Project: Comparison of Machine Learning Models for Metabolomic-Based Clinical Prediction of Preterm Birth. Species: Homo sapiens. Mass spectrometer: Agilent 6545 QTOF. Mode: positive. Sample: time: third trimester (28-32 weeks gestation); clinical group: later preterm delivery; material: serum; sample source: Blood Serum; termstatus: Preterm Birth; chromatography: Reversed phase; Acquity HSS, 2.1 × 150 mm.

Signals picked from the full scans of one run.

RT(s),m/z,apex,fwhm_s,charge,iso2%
202,261.152,6.1e2,2,-,-
202,237.110,6.1e2,5,-,-
202,263.020,5.7e2,4,-,-
202,124.991,5.6e2,4,-,-
202,219.017,5.4e2,3,-,-
202,367.149,1.7e3,6,1,-
202,228.124,1.1e3,5,-,-
202,293.090,9.8e2,4,-,-
202,110.011,9.1e2,5,-,-
202,242.069,8.9e2,4,-,-
202,133.047,8.0e2,4,-,-
202,89.530,7.5e2,4,-,-
202,121.539,7.5e2,5,-,-
202,163.034,6.6e2,5,-,-
202,432.209,2.0e3,5,1,-
202,334.173,1.1e3,3,-,-
202,171.099,1.0e3,3,-,-
202,105.015,8.1e2,4,-,-
202,275.082,5.9e2,4,-,-
202,264.038,5.9e2,3,-,-
202,282.131,5.7e2,5,-,-
203,485.357,3.7e3,4,1,-
203,367.183,2.3e3,5,1,-
203,202.108,1.5e3,4,-,-
203,202.047,1.0e3,5,-,-
203,184.097,1.8e3,3,-,-
203,425.188,1.4e3,3,-,-
203,521.334,6.9e2,4,-,-
203,321.141,2.3e3,3,1,-
203,211.144,1.9e3,3,-,-
203,395.178,1.4e3,4,1,-
203,255.120,1.1e3,5,-,-
204,299.159,9.1e2,4,-,-
204,269.099,9.0e2,13,-,-
204,385.711,8.0e2,3,-,-
204,194.118,5.7e2,5,-,-
204,223.108,3.3e3,4,-,-
204,225.122,2.4e3,3,-,-
204,178.084,2.2e3,9,-,-
204,267.170,6.9e2,3,-,-
204,102.091,6.2e2,5,-,-
205,323.100,1.6e3,3,-,-
205,277.106,7.7e2,2,-,-
205,139.051,2.4e3,3,-,-
205,256.175,1.8e3,3,-,-
205,120.081,1.0e3,5,-,-
205,294.137,8.8e2,5,-,-
205,307.162,8.3e2,5,-,-
205,73.065,6.6e2,3,-,-
205,253.154,5.6e2,13,-,-
206,223.144,1.9e3,4,-,-
206,219.054,1.4e3,4,-,-
206,126.091,5.4e2,2,-,-
206,111.044,3.5e3,4,-,-
206,166.085,2.9e3,5,-,-
206,569.291,8.5e2,4,-,-
206,180.064,8.1e2,7,-,-
206,107.541,7.9e2,3,-,-
206,87.028,7.2e2,3,-,-
206,151.036,6.9e2,10,-,-
206,130.028,6.3e2,5,-,-
206,89.060,5.3e2,3,-,-
206,167.001,3.4e3,4,-,-
206,205.044,1.5e3,4,-,-
206,104.518,1.4e3,4,-,-
206,208.028,6.8e2,4,-,-
207,117.102,2.8e3,3,-,-
207,144.102,1.2e3,4,-,-
207,241.154,9.6e2,4,-,-
207,259.048,8.2e2,4,-,-
207,373.191,7.5e2,17,-,-
207,277.112,6.2e2,2,-,-
207,346.173,5.4e2,7,-,-
207,693.365,7.4e2,4,1,-
207,139.084,5.7e2,5,-,-
207,203.054,5.5e2,5,-,-
207,543.293,7.8e2,3,-,-
207,171.063,6.9e2,4,-,-
208,441.331,2.8e3,3,1,-
208,276.118,5.7e2,5,-,-
208,267.133,2.7e3,4,1,-
208,257.099,2.5e3,6,-,-
208,130.065,1.8e3,4,-,-
208,409.187,1.8e3,3,1,-
208,152.082,6.4e2,4,-,-
208,142.539,6.3e2,3,-,-
208,115.054,5.9e2,3,-,-
208,170.060,4.1e3,3,-,-
208,390.199,3.6e3,4,1,-
208,275.109,2.6e3,4,-,-
208,394.233,2.4e3,11,1,-
208,249.061,1.9e3,4,-,-
208,379.183,1.9e3,3,1,-
208,302.147,1.2e3,3,-,-
208,142.065,1.0e3,4,-,-
209,143.072,1.8e3,3,-,-
209,160.076,1.1e3,3,-,-
209,270.095,1.1e3,4,-,-
209,117.057,7.8e2,4,-,-
209,289.049,7.1e2,4,-,-
209,229.104,3.5e3,4,1,-
209,431.226,2.0e3,3,-,-
209,217.068,1.3e3,4,-,-
209,301.125,2.6e3,4,-,-
209,515.282,1.2e3,3,1,-
209,238.107,8.7e2,12,-,-
210,256.115,7.8e2,6,-,-
210,114.092,2.1e3,4,-,-
210,464.235,1.4e3,5,1,-
210,200.090,1.4e3,4,-,-
210,235.105,1.4e3,4,-,-
210,237.109,1.3e3,4,-,-
210,338.134,1.2e3,3,-,-
211,289.125,1.5e3,4,-,-
211,321.149,6.2e2,7,-,-
211,279.170,6.1e2,4,-,-
211,172.052,9.5e2,3,-,-
211,240.122,7.0e2,5,-,-
212,185.115,2.2e3,3,-,-
212,193.084,2.0e3,4,-,-
212,197.128,1.0e3,6,-,-
212,189.123,9.1e2,3,-,-
212,258.109,7.3e2,4,-,-
212,284.161,6.2e2,3,-,-
212,309.180,6.2e2,8,-,-
212,173.108,1.4e3,3,-,-
212,397.305,8.7e2,3,-,-
212,177.050,6.0e2,4,-,-
212,214.092,5.5e2,3,-,-
213,445.241,3.8e3,3,1,-
213,102.091,1.2e3,3,-,-
213,253.154,8.7e2,4,-,-
213,115.076,8.5e2,5,-,-
213,303.095,7.9e2,4,-,-
213,128.070,5.4e2,4,-,-
213,506.246,4.1e3,3,1,-
213,319.162,2.7e3,11,-,-
213,167.068,1.2e3,5,-,-
213,320.634,7.4e2,4,-,-
213,242.138,6.7e2,3,-,-
213,575.303,5.7e2,7,-,-
213,432.209,4.0e3,6,-,-
213,189.014,1.4e3,5,-,-
214,144.174,2.7e3,4,1,-
214,271.115,2.2e3,4,-,-
214,337.173,1.6e3,5,-,-
214,341.058,8.9e2,3,-,-
214,291.133,5.6e2,9,-,-
214,335.157,7.5e2,8,-,-
214,97.991,7.1e2,4,-,-
214,319.075,5.9e2,3,-,-
214,95.049,5.8e2,5,-,-
214,191.008,5.7e2,3,-,-
214,261.065,4.2e3,4,1,-
214,215.076,1.9e3,2,-,-
214,321.062,1.4e3,3,-,-
214,193.045,1.3e3,5,-,-
214,106.027,1.1e3,4,-,-
214,85.012,7.1e2,4,-,-
214,412.055,6.4e2,3,-,-
214,237.004,6.0e2,6,-,-
214,429.142,5.9e2,2,-,-
215,226.016,4.1e3,3,1,-
215,131.036,3.3e3,4,-,-
215,479.123,2.7e3,3,1,-
215,379.133,1.6e3,3,-,-
215,457.140,1.2e3,3,-,-
215,582.298,1.1e3,3,1,-
215,126.039,1.1e3,5,-,-
215,187.028,9.4e2,4,-,-
215,391.127,9.2e2,3,-,-
215,473.105,8.4e2,3,-,-
215,315.052,7.7e2,3,-,-
215,260.012,7.3e2,3,-,-
215,641.123,7.2e2,2,-,-
215,314.044,6.2e2,3,-,-
215,187.062,6.0e2,2,-,-
215,131.070,5.7e2,3,-,-
215,277.036,5.5e2,4,-,-
215,210.044,1.8e3,5,-,-
215,187.096,1.7e3,4,-,-
215,285.119,1.2e3,3,-,-
215,273.157,1.2e3,3,-,-
215,215.023,1.1e3,5,-,-
215,195.149,1.1e3,3,-,-
215,138.091,1.0e3,4,-,-
215,262.145,5.9e2,3,-,-
215,195.041,5.3e2,5,-,-
215,103.590,3.0e3,4,-,-
215,96.520,1.8e3,5,-,-
215,165.138,1.1e3,4,-,-
216,56.049,1.6e3,3,-,-
216,148.112,1.1e3,4,-,-
216,168.100,1.0e3,7,-,-
216,433.212,7.0e2,6,-,-
216,200.128,2.0e3,3,-,-
216,184.169,1.7e3,4,-,-
216,199.058,8.5e2,11,-,-
216,418.228,3.3e3,9,1,-
216,245.099,2.3e3,7,-,-
216,410.227,1.3e3,6,-,-
216,126.593,1.1e3,4,-,-
216,211.058,9.4e2,4,-,-
216,128.107,6.1e2,4,-,-
217,158.118,2.6e3,4,-,-
217,132.102,2.0e3,4,-,-
217,543.284,1.7e3,4,1,-
217,545.293,4.1e3,5,1,-
217,154.084,2.5e3,4,-,-
217,225.073,2.0e3,4,-,-
217,180.100,1.7e3,6,-,-
217,617.314,1.7e3,7,1,-
217,106.041,7.2e2,6,-,-
217,693.366,6.3e2,9,-,-
217,221.078,3.8e3,5,1,-
217,219.110,3.0e3,3,1,-
217,182.080,2.1e3,5,-,-
217,216.123,1.0e3,3,-,-
217,194.079,5.7e2,6,-,-
218,259.151,1.2e3,4,-,-
218,275.136,1.1e3,10,-,-
218,515.282,8.9e2,3,-,-
218,263.080,6.4e2,10,-,-
218,217.103,3.0e3,3,-,-
218,478.251,2.8e3,4,1,-
218,174.092,8.1e2,3,-,-
218,316.211,6.0e2,3,-,-
218,374.203,5.7e2,3,-,-
219,189.123,1.6e3,3,-,-
219,467.176,1.4e3,3,1,-
219,556.309,7.6e2,4,1,-
219,215.089,2.4e3,3,-,-
219,437.225,1.4e3,3,-,-
219,653.362,6.3e2,4,1,-
219,142.976,5.5e2,11,-,-
219,414.218,6.8e2,5,-,-
220,244.154,8.3e2,4,-,-
220,198.044,1.3e3,3,-,-
220,413.215,3.2e3,4,-,-
220,249.157,2.3e3,2,1,-
220,227.175,1.6e3,3,-,-
220,117.549,1.4e3,3,-,-
220,171.099,1.3e3,3,-,-
220,379.191,5.9e2,3,-,-
221,234.110,2.9e3,3,1,-
221,97.036,1.7e3,4,-,-
221,219.084,1.2e3,3,-,-
221,172.097,6.0e2,4,-,-
222,253.104,2.3e3,4,1,-
222,283.166,1.6e3,2,-,-
222,256.154,1.6e3,3,-,-
222,213.073,1.2e3,10,-,-
222,272.186,9.6e2,3,-,-
222,158.096,6.2e2,4,-,-
222,255.170,3.9e3,3,-,-
222,303.141,1.5e3,5,-,-
222,184.097,1.2e3,4,-,-
222,344.157,1.1e3,3,-,-
222,531.313,9.1e2,3,-,-
222,238.104,8.8e2,4,-,-
223,300.201,1.1e3,3,-,-
223,112.075,8.3e2,4,-,-
223,217.098,2.4e3,3,-,-
223,259.115,1.1e3,3,-,-
223,242.033,8.8e2,4,-,-
223,127.041,8.7e2,5,-,-
223,161.065,7.5e2,3,-,-
224,130.030,3.6e3,4,-,-
224,102.032,1.6e3,4,-,-
224,188.564,1.4e3,2,2,-
224,524.197,7.4e2,3,-,-
224,317.090,6.6e2,5,-,-
224,297.094,5.6e2,4,-,-
224,160.064,4.2e3,3,2,-
224,200.164,3.5e3,3,1,-
224,206.088,2.3e3,3,2,-
224,136.047,2.2e3,5,-,-
224,99.080,1.4e3,3,-,-
224,142.555,1.2e3,3,-,-
224,114.055,1.2e3,5,-,-
224,300.148,1.2e3,2,2,-
224,131.551,1.0e3,5,-,-
224,151.059,1.0e3,3,-,-
224,241.016,9.6e2,4,-,-
224,281.174,7.5e2,2,-,-
224,282.041,6.8e2,3,-,-
224,276.130,6.0e2,2,-,-
224,249.070,3.5e3,3,1,-
224,110.536,2.6e3,4,-,-
224,90.022,1.5e3,4,-,-
224,335.157,1.4e3,4,-,-
224,243.055,1.4e3,6,-,-
224,383.137,1.3e3,3,-,-
224,262.115,1.3e3,1,-,-
224,365.126,1.1e3,2,-,-
224,122.545,9.0e2,4,-,-
224,193.998,7.0e2,31,-,-
224,335.100,6.7e2,5,-,-
225,169.086,3.0e3,3,-,-
225,81.017,2.6e3,4,-,-
225,151.075,2.0e3,3,-,-
225,187.096,1.8e3,6,-,-
225,515.282,1.8e3,3,1,-
225,205.106,1.3e3,6,-,-
225,271.052,7.8e2,5,-,-
225,105.069,7.6e2,6,-,-
225,90.976,6.1e2,11,-,-
225,653.361,2.3e3,3,-,-
225,192.073,1.7e3,3,-,-
225,273.130,5.7e2,5,-,-
225,193.095,1.3e3,4,-,-
225,243.083,7.1e2,4,-,-
225,365.177,6.7e2,6,-,-
225,399.125,6.0e2,4,-,-
225,171.065,5.3e2,4,-,-
226,252.134,1.6e3,3,-,-
226,207.063,1.0e3,12,-,-
226,352.222,6.5e2,3,-,-
227,245.099,1.7e3,4,-,-
227,239.139,8.7e2,7,-,-
227,343.031,3.6e3,3,-,-
227,140.107,1.9e3,3,-,-
227,319.135,1.8e3,4,-,-
227,330.178,1.8e3,3,-,-
227,155.107,1.5e3,4,-,-
227,233.126,4.3e3,3,1,-
227,283.166,1.1e3,5,-,-
227,185.079,1.6e3,3,-,-
227,133.539,1.4e3,6,-,-
227,142.544,7.5e2,6,-,-
228,190.084,3.0e3,3,-,-
228,388.183,9.1e2,5,-,-
228,236.091,6.4e2,6,-,-
228,617.314,1.4e3,4,1,-
228,168.101,9.1e2,3,-,-
228,432.209,8.5e2,3,-,-
228,590.322,7.7e2,20,-,-
228,804.434,5.8e2,3,-,-
229,171.113,3.8e3,4,-,-
229,221.078,2.6e3,3,-,-
229,144.102,2.2e3,4,-,-
229,125.107,1.4e3,4,-,-
229,344.157,9.4e2,3,-,-
229,379.183,7.3e2,4,-,-
229,205.084,3.2e3,3,-,-
229,315.148,2.5e3,3,3,-
229,448.240,1.7e3,9,1,-
229,472.218,1.1e3,3,2,-
229,556.309,1.1e3,6,-,-
229,501.267,9.8e2,7,-,-
229,174.057,8.7e2,4,-,-
229,156.102,7.7e2,3,-,-
229,178.084,3.9e3,3,-,-
229,589.319,2.9e3,13,-,-
229,193.084,2.1e3,5,1,-
229,158.154,1.3e3,3,-,-
229,475.226,9.1e2,3,2,-
229,905.481,8.8e2,3,1,-
229,197.128,5.6e2,4,-,-
230,229.104,4.2e3,4,-,-
230,464.236,2.4e3,3,2,-
230,295.131,1.3e3,4,-,-
230,167.068,6.2e2,5,-,-
230,240.121,5.9e2,4,-,-
230,197.079,2.8e3,8,-,-
230,431.233,1.3e3,13,-,-
230,248.128,7.9e2,4,-,-
230,483.256,2.9e3,10,1,-
230,243.120,2.5e3,9,-,-
230,111.080,1.6e3,5,-,-
230,139.075,1.0e3,4,-,-
230,361.173,7.9e2,3,-,-
230,575.303,5.4e2,9,-,-
231,181.084,4.1e3,7,-,-
231,182.035,1.1e3,3,-,-
231,169.133,9.7e2,4,-,-
231,160.053,8.9e2,4,-,-
231,229.140,6.7e2,4,-,-
231,291.132,6.4e2,5,-,-
231,294.133,4.2e3,5,-,-
231,529.292,1.6e3,9,-,-
231,97.065,8.8e2,6,-,-
231,146.059,8.1e2,4,-,-
231,490.251,7.7e2,4,-,-
231,122.053,6.6e2,4,-,-
232,505.301,1.6e3,10,1,-
232,237.110,1.3e3,4,-,-
232,153.091,6.6e2,6,-,-
232,524.283,9.3e2,3,1,-
232,307.128,5.4e2,10,-,-
233,195.063,1.2e3,3,-,-
233,215.028,9.7e2,6,-,-
233,256.024,1.5e3,4,-,-
233,134.547,9.2e2,6,-,-
233,101.949,7.1e2,67,-,-
233,138.091,3.4e3,4,-,-
233,242.175,2.7e3,4,1,-
233,299.146,1.4e3,5,-,-
233,250.084,9.7e2,6,-,-
233,309.180,7.7e2,7,-,-
